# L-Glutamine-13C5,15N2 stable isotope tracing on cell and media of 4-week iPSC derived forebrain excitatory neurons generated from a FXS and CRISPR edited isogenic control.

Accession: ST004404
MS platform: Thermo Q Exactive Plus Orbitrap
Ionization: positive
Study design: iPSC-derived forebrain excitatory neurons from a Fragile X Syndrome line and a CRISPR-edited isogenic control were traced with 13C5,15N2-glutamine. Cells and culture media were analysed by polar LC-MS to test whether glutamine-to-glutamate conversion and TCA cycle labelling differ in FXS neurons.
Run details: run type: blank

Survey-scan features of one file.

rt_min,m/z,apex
6.58,99.092,1.9e5
6.58,160.034,1.8e5
6.58,268.177,6.6e4
6.58,188.128,6.3e4
6.58,398.232,6.2e4
6.60,127.087,8.7e5
6.60,120.084,2.9e5
6.60,153.102,2.3e5
6.60,135.092,1.7e5
6.60,327.158,1.6e5
6.60,389.100,9.3e4
6.60,337.114,9.0e4
6.60,168.113,8.7e4
6.60,112.040,6.5e4
6.62,74.079,7.5e5
6.62,337.179,5.7e5
6.62,117.068,5.5e5
6.62,98.072,4.0e5
6.62,514.279,4.0e5
6.62,73.077,2.4e5
6.62,505.261,2.2e5
6.62,117.077,1.9e5
6.62,137.082,1.3e5
6.62,214.144,1.2e5
6.62,165.069,9.8e4
6.62,73.292,9.1e4
6.62,83.050,8.9e4
6.62,484.193,8.9e4
6.62,293.149,8.8e4
6.62,122.085,8.4e4
6.65,75.058,2.0e5
6.65,250.093,1.1e5
6.65,131.061,1.1e5
6.65,112.051,9.6e4
6.65,213.160,8.5e4
6.65,100.040,7.3e4
6.65,363.090,6.4e4
6.65,404.072,6.0e4
6.67,383.093,3.4e5
6.67,116.063,2.9e5
6.67,262.069,2.8e5
6.67,242.019,1.4e5
6.67,344.112,1.1e5
6.67,384.087,1.1e5
6.67,124.040,1.0e5
6.67,137.071,9.8e4
6.67,457.182,9.4e4
6.67,280.118,9.2e4
6.67,582.232,8.6e4
6.67,207.106,6.2e4
6.70,158.092,7.7e5
6.70,83.061,6.0e5
6.70,429.101,2.3e5
6.70,107.049,1.6e5
6.70,101.071,1.4e5
6.70,261.030,1.2e5
6.70,136.081,1.2e5
6.70,275.103,1.1e5
6.70,76.076,1.0e5
6.70,338.183,1.0e5
6.70,177.102,7.8e4
6.70,300.145,4.9e4
6.72,370.164,4.3e5
6.72,132.081,2.7e5
6.72,208.097,2.4e5
6.72,189.123,2.3e5
6.72,171.075,2.2e5
6.72,206.081,2.1e5
6.72,126.092,1.8e5
6.72,144.081,1.1e5
6.72,138.066,1.1e5
6.72,116.057,1.1e5
6.72,106.065,9.6e4
6.72,146.154,9.5e4
6.72,261.121,8.3e4
6.72,156.150,8.0e4
6.72,599.185,7.2e4
6.72,185.128,6.5e4
6.74,188.101,9.2e5
6.74,121.065,6.6e5
6.74,223.108,5.0e5
6.74,164.071,3.3e5
6.74,160.076,2.3e5
6.74,142.096,2.0e5
6.74,309.166,1.7e5
6.74,403.189,1.4e5
6.74,198.076,1.3e5
6.74,89.071,1.3e5
6.74,109.065,1.2e5
6.74,437.133,1.1e5
6.74,400.244,7.7e4
6.74,598.227,7.3e4
6.77,260.072,3.9e5
6.77,365.105,3.9e5
6.77,183.078,3.8e5
6.77,137.060,2.7e5
6.77,455.185,2.2e5
6.77,566.198,1.5e5
6.77,170.097,1.3e5
6.77,260.058,9.3e4
